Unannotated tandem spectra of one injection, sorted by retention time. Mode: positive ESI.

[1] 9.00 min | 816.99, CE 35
high (above 33% of base peak): 439.87 437.95 441.85
mid (8-33%): 345.95 440.90 533.81 438.91 344.01 241.94 535.87 619.01
low (below 8%): 347.88 444.01 457.51 243.98 459.47 713.40 457.72

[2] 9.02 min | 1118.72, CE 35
high (above 33% of base peak): 1101.48 1101.13
mid (8-33%): 1021.15 1047.95 1022.66 664.91 709.99 1072.40 1014.48 957.23 1009.42 1009.67 1073.78 1043.28 954.85 884.32 830.51 1081.18

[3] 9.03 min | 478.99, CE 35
high (above 33% of base peak): 437.90
mid (8-33%): 438.85 455.43 455.68
low (below 8%): 436.73 455.15 454.92

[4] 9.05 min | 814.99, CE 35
high (above 33% of base peak): 439.89 437.93
mid (8-33%): 441.85 533.91 345.90 343.64 438.95 343.84 242.00 440.90 532.09 438.69
low (below 8%): 682.76 457.65 619.06 533.68 790.94 455.25

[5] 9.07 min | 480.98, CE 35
high (above 33% of base peak): 439.86
mid (8-33%): 440.86 438.86 457.48
low (below 8%): 456.97 456.65

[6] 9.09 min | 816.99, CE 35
high (above 33% of base peak): 439.87 437.82 441.91
mid (8-33%): 440.95 533.94 345.87 347.90 535.84 241.97
low (below 8%): 344.08 343.80 457.12 439.13 457.39 244.04 438.82 241.73 531.83

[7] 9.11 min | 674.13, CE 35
high (above 33% of base peak): 296.99 233.10 298.98 439.93
mid (8-33%): 297.96 442.00 568.69 295.05 440.71
low (below 8%): 569.55 234.05 299.92 440.95 627.04 314.55 300.08 640.31 233.79

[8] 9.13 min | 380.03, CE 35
high (above 33% of base peak): 311.91 218.99 310.88
mid (8-33%): 312.92 309.87 201.95
low (below 8%): 362.86

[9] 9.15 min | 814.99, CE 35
high (above 33% of base peak): 439.86 437.95
mid (8-33%): 441.92 438.88 345.85 533.73 344.04 457.49 241.92 343.79 440.83 533.94 531.87
low (below 8%): 609.27 616.95 341.86 347.96 347.84

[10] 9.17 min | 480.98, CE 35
high (above 33% of base peak): 439.85
mid (8-33%): 440.84 438.87 457.35
low (below 8%): 456.70

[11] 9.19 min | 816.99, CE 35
high (above 33% of base peak): 439.90 441.87 437.87
mid (8-33%): 440.91 533.89 345.81 347.92 241.90 343.85 438.89
low (below 8%): 531.74 457.59 535.85 443.94 243.91 620.91 619.18 443.74

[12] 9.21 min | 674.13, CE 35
high (above 33% of base peak): 297.00 233.01 299.04 439.86
mid (8-33%): 298.04 295.07 441.69 234.11 442.05 570.63 437.90 569.81
low (below 8%): 438.79 654.72 345.95 638.67 300.10 440.81

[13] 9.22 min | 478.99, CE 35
high (above 33% of base peak): 437.83
mid (8-33%): 438.78
low (below 8%): 455.46 436.74

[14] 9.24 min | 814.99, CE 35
high (above 33% of base peak): 437.88 439.87
mid (8-33%): 441.92 533.88 438.84 343.71 343.90 531.86 345.86 242.00 440.86 346.07 710.59 243.96 617.04
low (below 8%): 619.08 457.55 457.15

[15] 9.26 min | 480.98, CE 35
high (above 33% of base peak): 439.86
mid (8-33%): 440.86 438.77 457.62 457.30
low (below 8%): 458.48

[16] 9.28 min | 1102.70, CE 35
high (above 33% of base peak): 665.18 666.22
mid (8-33%): 1043.54 1043.26 1084.49 647.15 1083.45 1044.18 1044.53 486.00 484.96 892.32 834.14 648.17 1083.86 893.35 607.10 485.26

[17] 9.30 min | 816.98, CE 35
high (above 33% of base peak): 439.87 441.91 437.91
mid (8-33%): 437.65 440.92 345.85 533.91 343.91 241.96 343.74 531.84 438.86 347.77
low (below 8%): 442.90 444.03 800.79 346.82 786.87

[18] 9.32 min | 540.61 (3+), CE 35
high (above 33% of base peak): 736.25 736.80 737.22
mid (8-33%): 491.09 491.45 525.51 509.65 509.34 525.75 497.72
low (below 8%): 491.77 498.69 679.69 498.41 521.80 680.29 737.78 526.09

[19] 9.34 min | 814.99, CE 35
high (above 33% of base peak): 439.83 437.83
mid (8-33%): 441.85 345.91 343.94 533.90 343.74 438.92 531.90 241.84 440.85
low (below 8%): 619.23 535.81 618.94 535.17 457.24 617.11 535.99

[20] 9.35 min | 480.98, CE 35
high (above 33% of base peak): 439.86
mid (8-33%): 440.88 438.90 457.52
low (below 8%): 457.12

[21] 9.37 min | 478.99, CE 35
high (above 33% of base peak): 437.87
mid (8-33%): 438.87 455.56
low (below 8%): 455.18

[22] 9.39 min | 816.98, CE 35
high (above 33% of base peak): 439.82 441.91 437.86
mid (8-33%): 345.87 440.89 343.90 533.84 347.82 241.96
low (below 8%): 535.90 531.95 457.65 619.18 444.05 442.87 438.87 736.21 259.77

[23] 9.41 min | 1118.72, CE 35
high (above 33% of base peak): 1101.23 1101.45
mid (8-33%): 1094.59 1065.42 870.68 1081.49 1020.15 1072.31 780.48 1065.96
low (below 8%): 1043.51 660.13 908.00 1012.94 813.73 990.07 648.05 1043.15

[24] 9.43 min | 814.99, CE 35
high (above 33% of base peak): 437.90 439.92
mid (8-33%): 441.97 345.90 343.83 343.98 533.87 438.80 531.86 241.94 457.18 440.93 440.74 243.95 457.69
low (below 8%): 618.96 616.94 457.52

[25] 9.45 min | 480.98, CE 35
high (above 33% of base peak): 439.91
mid (8-33%): 440.91 438.91 457.35

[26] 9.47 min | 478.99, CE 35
high (above 33% of base peak): 437.90
mid (8-33%): 438.86
low (below 8%): 455.66 455.33 454.95

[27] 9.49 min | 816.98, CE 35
high (above 33% of base peak): 439.91 437.99 441.85
mid (8-33%): 440.85 345.89 343.88 618.92 533.95
low (below 8%): 438.87 531.93 457.50 619.11 241.96 535.86 533.74 347.89 442.83 620.90

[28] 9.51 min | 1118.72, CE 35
high (above 33% of base peak): 1101.39
mid (8-33%): 1082.33 986.13 925.59 1099.94 958.49 998.24 1100.83 1071.28 1098.00 1066.30 1081.85 1071.81 1065.51 875.23 964.68 1100.43
low (below 8%): 1058.15

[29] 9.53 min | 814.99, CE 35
high (above 33% of base peak): 439.90 437.84
mid (8-33%): 441.89 345.77 343.83 533.83 438.84 345.99 241.89 531.94
low (below 8%): 457.47 457.08 344.86 617.05 440.67 440.95 533.47 618.85

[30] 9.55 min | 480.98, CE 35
high (above 33% of base peak): 439.90
mid (8-33%): 440.86 438.91
low (below 8%): 457.36 457.75 456.79

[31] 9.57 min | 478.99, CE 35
high (above 33% of base peak): 437.92
mid (8-33%): 438.87 455.54
low (below 8%): 455.12 456.40

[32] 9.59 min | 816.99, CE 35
high (above 33% of base peak): 439.79 437.89 441.86
mid (8-33%): 440.87 345.87 343.84 533.77 241.91 534.04 618.99 535.94 347.92 243.96
low (below 8%): 438.91 457.60 777.77 438.69 617.03

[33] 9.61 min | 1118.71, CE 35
high (above 33% of base peak): 1101.34 1101.71
mid (8-33%): 1033.68 834.77 1100.66 1069.43 1071.46 1026.67 1083.25 1081.77 1037.55
low (below 8%): 1039.84 986.33 1004.34 1073.51 415.77 1099.24 1043.27

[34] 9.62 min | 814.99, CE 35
high (above 33% of base peak): 439.86 437.82
mid (8-33%): 441.86 345.86 438.87 531.90 343.90 533.88
low (below 8%): 440.96 619.80 617.06 241.90 341.77 457.59 619.16 440.58 455.58 456.55

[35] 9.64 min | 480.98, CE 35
high (above 33% of base peak): 439.87
mid (8-33%): 440.82 438.85 457.53

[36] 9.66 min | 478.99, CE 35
high (above 33% of base peak): 437.91
mid (8-33%): 438.92 455.39

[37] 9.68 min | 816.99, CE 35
high (above 33% of base peak): 439.86 441.84
mid (8-33%): 437.88 440.81 345.90 533.89 241.83 347.74 343.88 438.95 531.96 457.83 618.90
low (below 8%): 531.71 457.55 786.24 441.26 535.91

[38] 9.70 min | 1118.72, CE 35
high (above 33% of base peak): 1101.27
mid (8-33%): 988.48 1071.53 1052.90 1016.18 1100.86 986.13 1100.16 949.13 1069.95 1043.36 1028.58 913.23 1100.48 1079.91 1002.87 1086.31 1003.51

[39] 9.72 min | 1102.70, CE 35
high (above 33% of base peak): 665.25 666.17 1043.30
mid (8-33%): 1044.28 647.18 1083.52 485.13 1084.45 892.07 667.22 892.35 607.11 893.38 648.12 1084.16
low (below 8%): 834.28 1082.93 1045.40

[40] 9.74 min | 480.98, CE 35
high (above 33% of base peak): 439.82
mid (8-33%): 440.87 438.82
low (below 8%): 457.49 437.95

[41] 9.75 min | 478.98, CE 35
high (above 33% of base peak): 437.83
mid (8-33%): 438.87
low (below 8%): 455.33 455.72

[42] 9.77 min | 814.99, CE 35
high (above 33% of base peak): 439.82 437.91
mid (8-33%): 441.85 345.81 343.87 440.87 533.91 531.64 533.73 438.83 531.89 457.62
low (below 8%): 243.97 457.27 241.94 455.59 616.95 619.10

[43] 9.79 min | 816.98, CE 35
high (above 33% of base peak): 439.83 441.81 437.91
mid (8-33%): 533.91 440.83 347.82 345.87 438.90 619.13 531.90 535.81
low (below 8%): 618.90 344.04 457.58 443.84 242.04 786.22 347.09

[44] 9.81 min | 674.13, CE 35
high (above 33% of base peak): 297.04 233.13 298.96 439.89
mid (8-33%): 298.01 441.89 234.07 295.13
low (below 8%): 438.80 299.97 300.14 440.92 231.23 314.69 437.85 314.26 314.46 438.09

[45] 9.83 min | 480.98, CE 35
high (above 33% of base peak): 439.83
mid (8-33%): 440.83 438.81 457.43

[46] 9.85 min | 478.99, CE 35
high (above 33% of base peak): 437.83
mid (8-33%): 438.82
low (below 8%): 455.33 455.61

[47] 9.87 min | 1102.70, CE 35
high (above 33% of base peak): 665.23
mid (8-33%): 666.07 666.34 1043.36 1044.43 892.14 1043.07 647.23 1043.63 1083.34 1083.56 1084.51 485.19 646.98 1084.74 648.17
low (below 8%): 632.34 1083.84

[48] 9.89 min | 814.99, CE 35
high (above 33% of base peak): 439.84 437.88
mid (8-33%): 441.96 441.71 345.87 343.85 438.82 533.82 241.90 440.86 531.86
low (below 8%): 347.86 618.96 341.80 457.06 455.78 457.32 457.53

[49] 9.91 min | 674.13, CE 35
high (above 33% of base peak): 297.01 298.96 233.16
mid (8-33%): 439.81 298.12 441.87 295.05 314.81 234.00 609.03
low (below 8%): 626.37 594.36 219.09 632.49 600.67 298.55 627.49 639.69

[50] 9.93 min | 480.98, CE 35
high (above 33% of base peak): 439.91
mid (8-33%): 440.88 438.91
low (below 8%): 457.54 457.20

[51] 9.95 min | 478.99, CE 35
high (above 33% of base peak): 437.86
mid (8-33%): 438.87 455.58
low (below 8%): 455.24

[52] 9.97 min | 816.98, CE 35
high (above 33% of base peak): 439.83 441.86 437.95
mid (8-33%): 437.74 533.82 440.82 345.87 343.87 241.85 438.83
low (below 8%): 347.86 535.91 438.58 443.91 457.57 439.11 786.29 531.85

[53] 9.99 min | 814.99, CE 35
high (above 33% of base peak): 439.91 437.94
mid (8-33%): 441.87 343.82 440.96 533.95 345.90 618.98 438.81 457.52 241.99
low (below 8%): 531.80 347.85 243.95 457.86 532.12 440.63 455.68

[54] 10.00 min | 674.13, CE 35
high (above 33% of base peak): 297.00 233.08 299.12 298.92 439.78
mid (8-33%): 298.09 441.82 441.99 234.01 294.97 300.10
low (below 8%): 440.95 314.81 438.90 626.59 628.69 570.73 630.14

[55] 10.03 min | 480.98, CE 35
high (above 33% of base peak): 439.88
mid (8-33%): 440.90 438.96 457.49

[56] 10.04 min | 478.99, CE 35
high (above 33% of base peak): 437.83
mid (8-33%): 438.87 455.46

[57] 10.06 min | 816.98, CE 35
high (above 33% of base peak): 439.91 437.91 441.94
mid (8-33%): 440.82 242.00 345.89 535.80 438.87 619.02 533.92 457.45 343.99 343.79 536.08
low (below 8%): 348.00 443.87 442.93 534.91

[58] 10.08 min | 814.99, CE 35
high (above 33% of base peak): 439.87 437.82 441.91
mid (8-33%): 345.86 343.78 531.82 438.86 533.86 241.97 616.92 619.09
low (below 8%): 440.99 440.76 535.87 243.97 739.24 618.85 457.69

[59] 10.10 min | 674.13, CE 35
high (above 33% of base peak): 297.01 299.00 233.08 439.83
mid (8-33%): 297.96 441.95 298.17 299.91 234.08 295.13
low (below 8%): 440.97 231.08 294.76 629.29 316.67 611.03 314.52 543.85

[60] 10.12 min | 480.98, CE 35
high (above 33% of base peak): 439.78
mid (8-33%): 440.82 438.83 457.45

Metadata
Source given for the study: Lotus japonicus
Acquired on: LTQ-FT (Thermo Fisher Scientific)
Run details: organism: Lotus japonicus; ecotype: MG-20; tissue: stem
Dataset: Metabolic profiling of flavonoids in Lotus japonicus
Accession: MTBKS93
